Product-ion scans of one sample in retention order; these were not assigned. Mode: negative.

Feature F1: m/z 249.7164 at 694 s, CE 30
m/e | Intensity
--- | ---
249.9498 | 1
249.9787 | 100

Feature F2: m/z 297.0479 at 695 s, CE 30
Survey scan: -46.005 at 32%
m/e | Intensity
--- | ---
59.0144 | 56
61.9864 | 54
79.9587 | 33
94.9794 | 27
117.9278 | 49
126.9084 | 10
149.0068 | 100
260.9238 | 74
264.9854 | 96
281.0166 | 61

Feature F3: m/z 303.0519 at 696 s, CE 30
m/e | Intensity
--- | ---
59.0167 | 24
61.9891 | 100
116.9284 | 45
123.0462 | 14
125.0274 | 49
140.9996 | 25
146.9677 | 10
223.1097 | 9

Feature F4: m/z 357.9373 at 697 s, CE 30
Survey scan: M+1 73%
m/e | Intensity
--- | ---
61.9888 | 100
258.9211 | 45

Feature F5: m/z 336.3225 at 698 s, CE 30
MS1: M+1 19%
m/e | Intensity
--- | ---
41.9985 | 5
61.9901 | 20
251.0988 | 9
336.3236 | 100

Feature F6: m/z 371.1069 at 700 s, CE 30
m/e | Intensity
--- | ---
59.0140 | 100
89.0446 | 22
113.1204 | 19
114.9435 | 24
149.0113 | 54
218.0434 | 50
218.0547 | 16
223.0329 | 82
246.0399 | 70
248.9796 | 21

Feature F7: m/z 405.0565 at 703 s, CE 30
m/e | Intensity
--- | ---
59.0138 | 48
61.9888 | 29
116.9266 | 91
149.0078 | 36
150.0141 | 43
221.0460 | 47
223.0326 | 71
235.0517 | 100
386.9375 | 52
387.2747 | 34

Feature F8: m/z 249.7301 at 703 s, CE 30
m/e | Intensity
--- | ---
249.9823 | 100

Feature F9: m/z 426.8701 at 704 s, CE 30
m/e | Intensity
--- | ---
59.0129 | 57
61.9887 | 29
116.9305 | 100

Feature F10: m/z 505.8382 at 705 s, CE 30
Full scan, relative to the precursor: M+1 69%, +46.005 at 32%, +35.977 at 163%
m/e | Intensity
--- | ---
116.9276 | 31
146.9633 | 13
224.1817 | 22
228.9512 | 13
300.8772 | 15
327.8056 | 40
384.8393 | 100
402.8447 | 50
442.7985 | 24
443.8376 | 13

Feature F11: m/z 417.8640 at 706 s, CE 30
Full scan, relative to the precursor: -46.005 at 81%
m/e | Intensity
--- | ---
61.9894 | 21
146.9639 | 100

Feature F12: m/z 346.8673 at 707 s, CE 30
m/e | Intensity
--- | ---
59.0133 | 28
61.9899 | 37
167.0313 | 33
178.9301 | 36
204.9093 | 27
222.9202 | 26
222.9369 | 26
248.9713 | 100
248.9869 | 45
328.9265 | 34

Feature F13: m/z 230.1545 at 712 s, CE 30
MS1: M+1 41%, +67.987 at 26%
m/e | Intensity
--- | ---
42.0006 | 7
59.0135 | 23
61.9898 | 73
99.9232 | 4
158.0600 | 68
159.0715 | 41
187.0220 | 15
188.0857 | 21
230.1513 | 100

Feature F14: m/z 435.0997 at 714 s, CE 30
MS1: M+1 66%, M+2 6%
m/e | Intensity
--- | ---
61.9883 | 7
146.9680 | 40
241.0733 | 8
244.9244 | 10
248.9787 | 7
265.1450 | 100
350.0251 | 7
350.1221 | 20
362.8990 | 7
372.8567 | 7

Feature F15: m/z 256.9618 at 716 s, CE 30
m/e | Intensity
--- | ---
61.9931 | 22
76.9725 | 25
99.9290 | 22
116.9254 | 100
150.9332 | 7
187.0256 | 38
220.8833 | 8
220.9334 | 8
238.9503 | 61

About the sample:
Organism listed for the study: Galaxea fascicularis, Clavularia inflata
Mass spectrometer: ABI Sciex 6600 TripleTOF
Sample: material: whole coral holobiont; method: HILIC, negative mode; time: 72 h; treatment: control (27 °C); chromatography: HILIC; ACQUITY UPLC BEH Amide (100 x 2.1mm,1.7um)
Title: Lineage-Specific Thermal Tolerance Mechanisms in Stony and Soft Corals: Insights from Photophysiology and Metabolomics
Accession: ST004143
